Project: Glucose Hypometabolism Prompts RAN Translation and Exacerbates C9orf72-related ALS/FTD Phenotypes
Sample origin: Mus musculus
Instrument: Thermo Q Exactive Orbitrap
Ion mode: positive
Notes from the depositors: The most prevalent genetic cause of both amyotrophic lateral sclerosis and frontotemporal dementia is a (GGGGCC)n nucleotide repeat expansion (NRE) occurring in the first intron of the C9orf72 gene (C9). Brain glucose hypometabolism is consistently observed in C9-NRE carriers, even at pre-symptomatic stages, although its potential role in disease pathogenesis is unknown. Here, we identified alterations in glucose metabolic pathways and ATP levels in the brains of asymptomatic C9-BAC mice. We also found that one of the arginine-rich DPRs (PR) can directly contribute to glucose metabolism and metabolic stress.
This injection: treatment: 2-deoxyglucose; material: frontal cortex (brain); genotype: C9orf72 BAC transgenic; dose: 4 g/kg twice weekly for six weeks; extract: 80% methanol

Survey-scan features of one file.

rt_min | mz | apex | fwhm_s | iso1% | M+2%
14.13 | 145.108 | 1.0e5 | 14 | - | -
14.17 | 116.070 | 4.3e5 | 27 | 6 | 6
14.17 | 115.086 | 1.9e5 | 26 | - | -
14.19 | 590.087 | 1.0e5 | 14 | 18 | -
14.21 | 145.108 | 1.2e5 | 18 | - | -
14.21 | 324.091 | 1.1e5 | 13 | - | -
14.21 | 542.127 | 4.6e4 | 10 | - | -
14.21 | 259.091 | 4.3e4 | 14 | - | -
14.21 | 134.100 | 3.7e4 | 15 | - | -
14.23 | 336.139 | 3.2e5 | 14 | 17 | -
14.23 | 444.030 | 6.9e4 | 14 | - | -
14.23 | 247.177 | 3.6e4 | 15 | - | -
14.23 | 212.104 | 3.6e4 | 10 | - | -
14.25 | 329.004 | 1.5e5 | 370 | - | -
14.28 | 447.037 | 4.5e4 | 16 | - | -
14.28 | 327.099 | 3.5e4 | 10 | - | -
14.30 | 538.166 | 3.3e5 | 16 | - | -
14.30 | 609.186 | 1.5e5 | 10 | 44 | -
14.30 | 349.060 | 1.1e5 | 15 | - | -
14.30 | 158.044 | 9.1e4 | 13 | - | -
14.30 | 269.075 | 6.8e4 | 10 | - | -
14.30 | 123.594 | 6.6e4 | 9 | - | -
14.30 | 241.081 | 6.5e4 | 13 | - | -
14.30 | 161.121 | 5.5e4 | 9 | - | -
14.30 | 250.050 | 5.2e4 | 23 | - | -
14.30 | 170.081 | 4.4e4 | 356 | - | -
14.30 | 243.025 | 3.9e4 | 13 | - | -
14.32 | 287.086 | 3.1e5 | 11 | 11 | -
14.32 | 451.165 | 2.0e5 | 15 | 15 | -
14.32 | 363.149 | 1.7e5 | 13 | 16 | -
14.32 | 322.123 | 1.7e5 | 13 | - | -
14.32 | 475.202 | 1.7e5 | 14 | 23 | -
14.32 | 70.128 | 1.4e5 | 10 | - | -
14.32 | 626.213 | 1.0e5 | 9 | - | -
14.32 | 452.149 | 9.2e4 | 14 | - | -
14.32 | 350.154 | 5.6e4 | 15 | - | -
14.32 | 70.127 | 5.2e4 | 10 | - | -
14.32 | 173.128 | 3.9e4 | 37 | - | -
14.32 | 378.149 | 3.9e4 | 11 | - | -
14.32 | 136.039 | 3.9e4 | 15 | - | -
